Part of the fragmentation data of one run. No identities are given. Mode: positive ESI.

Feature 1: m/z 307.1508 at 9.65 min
108.0799:5|120.0811:12|129.0179:11|164.1444:10|165.1265:4|185.0797:6|205.0765:10|233.0717:5|
250.1808:8|307.1521:100

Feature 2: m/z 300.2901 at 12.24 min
104.0698:10|268.2642:4|300.2898:100

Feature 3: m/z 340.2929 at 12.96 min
67.0538:12|69.0697:13|81.0693:17|83.0848:27|93.0697:13|95.0852:42|97.1010:17|109.1008:13|
340.2923:100

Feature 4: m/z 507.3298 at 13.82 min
104.1066:20|144.0443:10|487.2627:5|507.3291:100

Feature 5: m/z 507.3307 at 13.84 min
104.1079:15|144.0445:5|507.3299:100

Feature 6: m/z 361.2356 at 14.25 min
359.2683:25|361.2356:100

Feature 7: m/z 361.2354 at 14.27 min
359.2674:9|361.2348:100

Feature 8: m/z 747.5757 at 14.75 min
385.2827:100|386.2861:20|387.2969:11

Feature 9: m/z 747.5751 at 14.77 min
385.2826:100|386.2861:21|387.2971:11

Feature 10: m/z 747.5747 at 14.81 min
385.2824:100|386.2858:20|387.2967:13

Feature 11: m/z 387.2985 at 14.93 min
385.2841:19|387.2977:100

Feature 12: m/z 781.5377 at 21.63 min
115.0863:27|195.0028:5|779.5184:11|781.5347:100

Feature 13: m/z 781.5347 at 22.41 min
115.0864:19|171.1114:3|779.5237:7|781.5353:100

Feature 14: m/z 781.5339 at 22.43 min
115.0869:15|195.0019:2|779.5185:3|781.5353:100

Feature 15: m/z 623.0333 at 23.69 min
70.0644:17|115.0868:89|540.0065:41|623.0303:100

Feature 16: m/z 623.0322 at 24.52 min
269.9365:12|289.9450:16|290.9279:10|331.9540:23|351.9616:19|393.9709:37|413.9771:21|415.9711:17|
455.9878:28|475.9949:30|477.9896:38|540.0063:65|558.0168:27|623.0317:100

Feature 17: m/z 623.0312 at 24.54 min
269.9376:13|289.9438:14|331.9547:20|351.9604:14|393.9716:37|413.9781:24|415.9718:23|455.9882:25|
475.9931:26|477.9895:33|540.0063:70|541.0067:10|558.0179:36|623.0323:100

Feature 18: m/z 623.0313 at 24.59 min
269.9374:12|289.9445:13|291.9392:13|331.9542:26|351.9620:19|393.9713:34|413.9781:22|415.9734:22|
455.9875:25|475.9933:32|477.9891:35|540.0062:77|558.0149:24|623.0320:100

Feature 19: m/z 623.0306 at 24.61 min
269.9375:15|289.9438:14|290.9304:11|331.9543:26|351.9608:19|393.9707:41|413.9761:24|415.9732:24|
455.9884:26|475.9943:36|477.9893:38|540.0056:76|558.0170:24|623.0319:100

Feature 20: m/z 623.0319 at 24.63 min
125.9910:12|269.9380:12|289.9450:16|331.9550:26|351.9606:19|393.9698:42|413.9777:24|415.9734:20|
455.9869:27|475.9955:27|477.9895:42|540.0068:73|558.0168:28|623.0316:100

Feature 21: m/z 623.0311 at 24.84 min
269.9379:13|289.9448:19|331.9543:24|351.9615:17|353.9550:12|393.9704:40|413.9764:25|415.9716:22|
455.9888:24|475.9939:34|477.9888:41|540.0071:80|558.0156:27|623.0328:100

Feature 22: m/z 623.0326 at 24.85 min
289.9457:17|291.9388:12|311.9495:12|331.9534:27|351.9616:19|393.9709:38|413.9770:22|415.9719:18|
455.9890:29|475.9935:31|477.9893:37|540.0054:67|558.0171:30|623.0319:100

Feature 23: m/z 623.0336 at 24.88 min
125.9910:12|269.9382:14|289.9431:16|331.9538:27|351.9612:15|393.9710:41|413.9771:26|415.9723:21|
455.9885:27|475.9949:31|477.9905:39|540.0060:70|558.0204:27|623.0325:100

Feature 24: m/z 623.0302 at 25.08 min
125.9920:16|269.9367:14|289.9456:15|331.9547:29|351.9608:19|393.9712:43|413.9771:23|415.9742:23|
455.9894:23|475.9944:30|477.9912:41|540.0058:74|558.0172:29|623.0312:100

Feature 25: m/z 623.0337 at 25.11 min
125.9911:10|269.9369:17|289.9421:22|331.9545:30|351.9595:14|393.9724:32|413.9761:21|415.9733:20|
455.9885:29|475.9934:27|477.9908:30|540.0057:66|558.0176:28|623.0323:100

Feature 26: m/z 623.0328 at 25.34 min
289.9438:14|331.9538:23|351.9605:19|393.9716:45|413.9773:27|415.9737:25|455.9885:35|457.9849:11|
475.9945:40|477.9901:59|540.0070:100|541.0098:13|558.0177:41|623.0338:34

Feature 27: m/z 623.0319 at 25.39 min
125.9912:13|291.9391:15|331.9527:17|351.9617:17|393.9703:27|413.9763:23|415.9719:16|455.9864:22|
475.9941:20|477.9900:33|540.0045:83|558.0201:33|623.0300:100

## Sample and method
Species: Vibrio coralliilyticus
Acquired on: impact II
Sample: extract: dried (lyophilized) material; material: bacterial culture from coral isolate
MassIVE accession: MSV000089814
